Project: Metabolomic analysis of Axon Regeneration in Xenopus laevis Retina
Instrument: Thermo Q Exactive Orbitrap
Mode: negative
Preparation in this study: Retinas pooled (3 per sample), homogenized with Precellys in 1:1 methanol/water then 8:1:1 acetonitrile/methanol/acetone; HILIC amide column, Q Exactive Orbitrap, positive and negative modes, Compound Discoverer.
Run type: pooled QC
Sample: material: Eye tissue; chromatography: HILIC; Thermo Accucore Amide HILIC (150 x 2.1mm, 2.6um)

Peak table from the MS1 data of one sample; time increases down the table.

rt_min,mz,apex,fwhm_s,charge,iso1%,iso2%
13.19,236.0960,2.6e3,13,-,-,-
13.19,125.8981,2.5e3,8,-,-,-
13.19,258.8192,2.5e3,11,-,-,-
13.19,182.9881,2.5e3,11,-,-,-
13.19,179.8414,2.5e3,6,-,-,-
13.19,465.7187,2.4e3,7,-,-,-
13.19,261.8134,2.4e3,10,-,-,-
13.19,411.6534,2.2e3,9,-,-,-
13.19,231.9316,2.2e3,19,-,-,-
13.19,418.6059,2.1e3,13,-,-,-
13.19,110.8979,2.1e3,8,-,-,-
13.19,126.9349,2.0e3,13,-,-,-
13.19,221.8004,1.9e3,14,-,-,-
13.19,434.5796,1.8e3,11,-,-,-
13.19,169.8328,1.7e3,21,-,-,-
13.19,157.8622,1.7e3,13,-,-,-
13.19,416.6089,1.6e3,10,-,-,-
13.19,157.8717,1.6e3,13,-,-,-
13.19,415.6474,1.6e3,13,-,-,-
13.19,209.0615,1.5e3,8,-,-,-
13.19,265.8513,1.4e3,13,-,-,-
13.19,115.0026,1.3e3,11,-,-,-
13.19,70.9448,1.2e3,9,-,-,-
13.19,436.5769,1.2e3,19,-,-,-
13.19,229.8841,1.2e3,13,-,-,-
13.19,187.1065,1.1e3,7,-,-,-
13.19,154.8977,1.1e3,21,-,-,-
13.19,243.7551,1.1e3,16,-,-,-
13.19,249.9421,1.1e3,9,-,-,-
13.19,145.9489,1.0e3,11,-,-,-
13.19,211.8306,1.0e3,7,-,-,-
13.19,256.9943,9.7e2,13,-,-,-
13.19,260.8164,9.5e2,6,-,-,-
13.19,221.8422,9.0e2,9,-,-,-
13.19,142.8957,9.0e2,16,-,-,-
13.19,87.7250,8.8e2,39,-,-,-
13.19,277.1310,8.8e2,13,-,-,-
13.19,224.8034,8.7e2,13,-,-,-
13.19,182.8995,8.4e2,13,-,-,-
13.19,114.0163,7.8e2,21,-,-,-
